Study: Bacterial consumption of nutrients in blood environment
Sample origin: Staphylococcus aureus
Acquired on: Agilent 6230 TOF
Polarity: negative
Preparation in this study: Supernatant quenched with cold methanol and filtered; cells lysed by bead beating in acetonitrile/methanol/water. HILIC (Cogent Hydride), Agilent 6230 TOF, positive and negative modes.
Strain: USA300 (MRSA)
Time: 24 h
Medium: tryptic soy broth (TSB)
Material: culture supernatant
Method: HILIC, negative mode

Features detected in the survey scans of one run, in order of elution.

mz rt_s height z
509.235 275 9.0e3 -
766.371 275 8.0e3 -
1021.630 275 7.6e3 -
767.381 275 6.7e3 -
588.296 275 6.2e3 -
517.219 275 5.5e3 -
758.249 276 3.2e4 1
531.237 276 1.6e4 -
348.090 276 1.1e4 -
410.167 276 9.8e3 -
130.086 276 9.4e3 -
542.306 276 7.8e3 -
571.248 276 6.4e3 -
146.922 276 5.9e3 -
528.282 277 1.9e4 -
662.259 277 1.6e4 -
359.093 277 1.3e4 -
798.406 277 1.0e4 1
307.095 277 1.0e4 -
345.094 277 8.9e3 -
424.156 277 8.3e3 -
544.276 277 6.4e3 -
533.239 277 5.5e3 -
251.101 277 5.4e3 -
217.037 277 5.4e3 -
266.104 278 2.0e4 -
304.077 278 1.8e4 -
405.201 278 1.4e4 -
292.127 278 9.7e3 -
549.260 278 7.0e3 -
255.058 278 6.8e3 -
641.305 278 6.4e3 -
119.946 278 6.1e3 -
412.165 279 1.7e4 1
753.238 279 1.3e4 -
137.034 279 1.2e4 -
339.101 279 1.1e4 -
486.248 279 1.1e4 -
325.174 279 9.3e3 -
173.013 279 9.0e3 -
775.219 279 8.3e3 -
514.266 279 8.3e3 -
197.963 279 8.1e3 -
331.151 279 8.1e3 -
1021.657 279 7.1e3 -
492.236 279 6.4e3 -
530.261 279 5.7e3 -
566.277 279 5.6e3 -
338.164 280 3.7e4 -
297.102 280 3.7e4 1
465.241 280 3.2e4 -
404.199 280 2.1e4 -
337.166 280 2.1e4 -
184.020 280 1.4e4 -
398.157 280 1.2e4 -
188.017 280 1.1e4 -
200.042 280 7.8e3 -
94.924 280 7.7e3 -
549.250 280 7.2e3 -
600.303 280 6.9e3 -
133.924 280 5.8e3 -
257.067 280 5.7e3 -
484.225 280 5.2e3 -
186.017 281 3.6e4 -
311.099 281 3.4e4 -
265.100 281 3.2e4 -
301.135 281 1.2e4 -
573.311 281 1.2e4 -
258.021 281 1.0e4 -
790.295 281 7.1e3 -
185.019 281 6.9e3 -
196.047 281 6.8e3 -
111.875 281 6.0e3 -
645.351 281 5.3e3 -
275.122 282 2.6e4 -
234.989 282 1.3e4 -
319.123 282 1.3e4 -
416.176 282 1.0e4 -
150.041 282 9.3e3 -
264.038 282 8.0e3 -
340.109 282 7.4e3 -
213.035 282 6.6e3 -
244.030 282 5.7e3 -
703.159 283 4.6e4 1
132.922 283 4.3e4 -
343.109 283 2.3e4 -
725.141 283 1.6e4 -
267.094 283 1.5e4 -
357.115 283 1.4e4 -
202.070 283 1.3e4 -
359.054 283 1.3e4 -
325.139 283 1.2e4 -
845.270 283 9.1e3 -
247.968 283 7.8e3 -
306.118 283 7.7e3 -
262.120 283 6.9e3 -
801.137 283 6.4e3 -
299.070 284 1.1e4 -
292.121 284 1.1e4 -
439.192 284 7.4e3 -
378.918 284 6.1e3 -
1037.998 284 5.8e3 -
257.938 284 5.3e3 -
403.116 285 3.1e4 -
238.987 285 2.0e4 -
548.272 285 6.1e3 -
287.134 286 2.4e4 -
305.101 286 2.0e4 -
399.222 286 1.5e4 -
384.138 286 1.0e4 -
512.228 286 8.0e3 -
452.215 286 7.0e3 -
557.269 286 5.9e3 -
285.000 287 1.9e4 -
458.184 287 1.6e4 -
308.107 287 1.4e4 -
694.274 287 8.2e3 -
390.180 288 4.3e4 -
808.304 288 2.4e4 -
279.101 288 2.3e4 -
387.185 289 4.4e4 -
339.063 289 2.8e4 -
498.143 289 2.8e4 -
752.403 289 2.6e4 1
261.041 289 2.6e4 -
303.008 289 2.2e4 -
342.123 289 2.2e4 -
329.031 289 1.4e4 -
602.264 289 1.3e4 -
317.088 289 1.3e4 -
625.286 289 1.2e4 -
746.325 289 9.5e3 -
616.268 289 5.8e3 -
607.217 290 3.7e4 -
219.076 290 2.8e4 -
272.123 291 3.4e4 -
597.286 291 3.0e4 1
255.054 291 2.6e4 -
606.293 291 1.6e4 -
531.221 291 1.5e4 -
369.168 291 1.5e4 -
518.234 291 9.9e3 -
264.934 291 8.5e3 -
311.048 292 4.2e4 -
340.221 292 4.0e4 -
275.072 292 4.0e4 -
326.203 292 3.9e4 -
479.246 292 3.9e4 -
349.167 292 3.7e4 -
475.232 292 3.6e4 1
572.291 292 3.4e4 1
505.215 292 3.2e4 -
365.146 292 3.1e4 -
399.224 292 3.1e4 -
363.179 292 2.9e4 -
464.236 292 2.9e4 -
493.233 292 2.8e4 -
396.162 292 2.8e4 -
528.292 292 2.7e4 -
699.339 292 2.7e4 1
466.139 292 2.7e4 -
243.134 292 2.6e4 -
524.342 292 2.6e4 -
501.240 292 2.5e4 -
202.104 292 2.5e4 -
511.235 292 2.4e4 1
423.212 292 2.4e4 -
481.229 292 2.2e4 -
382.174 292 2.2e4 -
286.053 292 2.1e4 -
620.297 292 2.0e4 -
277.095 292 1.8e4 -
275.118 292 1.8e4 -
506.242 292 1.8e4 -
232.058 292 1.5e4 -
576.294 292 1.5e4 -
529.259 292 1.5e4 -
574.310 292 1.5e4 -
404.147 292 1.5e4 -
618.308 292 1.4e4 -
385.240 292 1.3e4 -
803.431 292 1.3e4 -
712.450 292 1.3e4 -
403.213 292 1.2e4 -
468.135 292 1.2e4 -
555.252 292 1.1e4 -
208.934 292 1.1e4 -
851.546 292 1.1e4 -
516.248 292 1.1e4 -
257.061 292 1.1e4 -
500.259 292 1.1e4 -
694.446 292 1.1e4 -
627.321 292 1.0e4 -
468.216 292 1.0e4 -
640.320 292 9.7e3 -
805.339 292 9.6e3 -
568.296 292 9.3e3 -
629.310 292 8.9e3 -
691.315 292 7.2e3 -
451.231 293 4.2e4 1
359.102 293 2.6e4 -
444.193 293 2.5e4 -
437.220 293 2.2e4 -
483.220 293 1.9e4 -
542.291 293 1.6e4 -
520.257 293 1.6e4 -
444.248 293 1.5e4 -
436.215 293 1.3e4 -
238.087 293 1.3e4 -
515.243 293 1.2e4 -
201.122 293 1.2e4 -
341.128 293 1.1e4 -
701.354 293 1.0e4 -
580.279 293 1.0e4 -
645.361 293 9.7e3 -
581.261 293 9.4e3 -
605.310 293 8.7e3 -
270.092 294 2.9e4 -
356.068 294 2.4e4 -
456.222 294 2.0e4 -
356.131 294 1.9e4 -
342.237 294 1.9e4 -
440.188 294 1.9e4 -
458.188 294 1.8e4 -
217.081 294 1.6e4 -
386.153 294 1.6e4 -
566.274 294 1.5e4 -
347.085 294 1.4e4 -
538.351 294 9.9e3 -
503.281 295 4.4e4 1
287.124 295 3.9e4 -
320.094 295 2.8e4 -
521.235 295 1.5e4 -
302.129 295 1.1e4 -
611.274 295 1.0e4 -
484.228 295 1.0e4 -
718.415 296 3.6e4 -
226.071 296 3.0e4 -
519.257 296 2.8e4 -
218.041 296 2.8e4 -
451.120 296 2.7e4 -
585.281 296 2.7e4 -
592.297 296 2.6e4 -
248.058 296 2.6e4 -
587.268 296 2.0e4 -
719.406 296 1.8e4 -
502.242 296 1.7e4 -
703.388 296 1.3e4 -
537.225 296 1.3e4 -
686.365 296 1.0e4 -
639.153 296 1.0e4 -
305.100 296 9.9e3 -
652.315 296 8.2e3 -
266.115 297 4.6e4 -
507.246 297 4.1e4 1
655.179 297 3.6e4 1
407.187 297 3.4e4 -
385.172 297 3.3e4 -
469.231 297 2.1e4 -
174.075 297 2.0e4 -
301.142 297 1.9e4 -
782.416 297 1.8e4 -
548.275 297 1.7e4 -
736.386 297 1.6e4 -
671.171 297 1.5e4 -
702.378 297 1.4e4 -
311.162 297 1.4e4 -
783.408 297 1.3e4 -
675.322 297 1.2e4 -
629.302 297 8.6e3 -
622.305 298 4.1e4 1
396.167 298 3.7e4 -
461.083 298 3.7e4 -
479.231 298 3.0e4 -
754.332 298 2.3e4 1
735.387 298 2.1e4 -
382.168 298 2.0e4 -
480.211 298 1.9e4 -
673.241 298 1.8e4 -
661.291 298 1.7e4 -
915.544 298 1.7e4 -
645.241 298 1.4e4 -
494.231 298 1.2e4 -
419.189 298 1.2e4 -
397.160 298 1.2e4 -
557.249 298 1.2e4 -
768.423 298 1.0e4 -
611.283 298 9.4e3 -
574.169 299 3.7e4 -
488.253 299 2.8e4 -
166.062 299 2.7e4 -
538.358 299 2.4e4 -
246.025 299 2.3e4 -
410.180 299 2.2e4 -
610.291 299 2.1e4 -
529.252 299 2.1e4 -
802.269 299 2.0e4 -
703.210 299 1.7e4 -
396.035 299 1.2e4 -
337.156 299 1.0e4 -
230.011 300 4.6e4 -
283.087 300 4.4e4 -
592.126 300 4.1e4 -
427.189 300 3.5e4 -
359.107 300 2.8e4 -
313.088 300 2.8e4 -
467.217 300 2.7e4 -
130.086 300 2.5e4 -
416.163 300 2.5e4 -
373.211 300 2.3e4 -
539.141 300 2.2e4 -
705.370 300 2.0e4 1
626.292 300 2.0e4 -
350.164 300 2.0e4 -
670.163 300 1.9e4 -
729.276 300 1.9e4 -
317.091 300 1.8e4 -
451.126 300 1.8e4 -
370.144 300 1.8e4 -
765.347 300 1.6e4 -
353.159 300 1.5e4 -
636.316 300 1.4e4 -
550.355 300 1.4e4 -
659.254 300 1.4e4 -
315.153 300 1.4e4 -
628.293 300 1.3e4 -
732.387 300 1.1e4 -
258.021 300 1.1e4 -
627.311 300 1.1e4 -
753.365 300 1.1e4 -
533.268 300 9.7e3 -
632.323 300 9.7e3 -
270.144 301 3.9e4 -
354.155 301 3.2e4 -
590.316 301 3.1e4 -
365.168 301 3.1e4 -
401.197 301 2.8e4 -
277.105 301 2.6e4 -
387.121 301 2.2e4 -
541.142 301 2.1e4 -
348.072 301 2.0e4 -
306.114 301 1.7e4 -
176.089 301 1.6e4 -
499.223 301 1.4e4 -
274.104 301 1.4e4 -
608.282 301 1.3e4 -
549.240 301 1.0e4 -
222.045 301 9.2e3 -
692.374 301 9.2e3 -
384.148 302 4.3e4 -
293.127 302 4.0e4 -
487.241 302 3.8e4 -
223.084 302 3.4e4 -
279.101 302 3.4e4 -
310.099 302 3.2e4 -
308.110 302 2.6e4 -
286.090 302 2.6e4 -
297.094 302 2.5e4 -
532.282 302 2.5e4 -
291.115 302 2.3e4 -
184.028 302 1.9e4 -
496.310 302 1.8e4 -
439.287 302 1.5e4 -
225.081 302 1.4e4 -
624.282 302 1.4e4 -
176.054 302 1.4e4 -
612.282 302 1.2e4 -
320.136 302 1.2e4 -
334.119 302 1.1e4 -
188.056 302 1.1e4 -
595.378 302 1.1e4 -
565.265 302 9.0e3 -
790.296 303 4.4e4 1
187.107 303 3.8e4 -
495.207 303 3.6e4 1
558.300 303 3.4e4 -
410.113 303 3.2e4 -
572.299 303 3.0e4 -
202.071 303 3.0e4 -
284.088 303 2.9e4 -
556.225 303 2.9e4 -
194.048 303 2.5e4 -
538.259 303 2.4e4 -
455.226 303 2.3e4 -
705.225 303 1.9e4 -
689.353 303 1.7e4 -
500.278 303 1.7e4 -
369.171 303 1.6e4 -
547.277 303 1.6e4 -
592.286 303 1.5e4 -
534.274 303 1.5e4 -
522.243 303 1.5e4 -
550.260 303 1.4e4 -
591.311 303 1.4e4 -
454.202 303 1.4e4 -
559.291 303 1.4e4 -
651.326 303 1.3e4 -
606.280 303 1.2e4 -
536.261 303 1.1e4 -
579.290 303 1.1e4 -
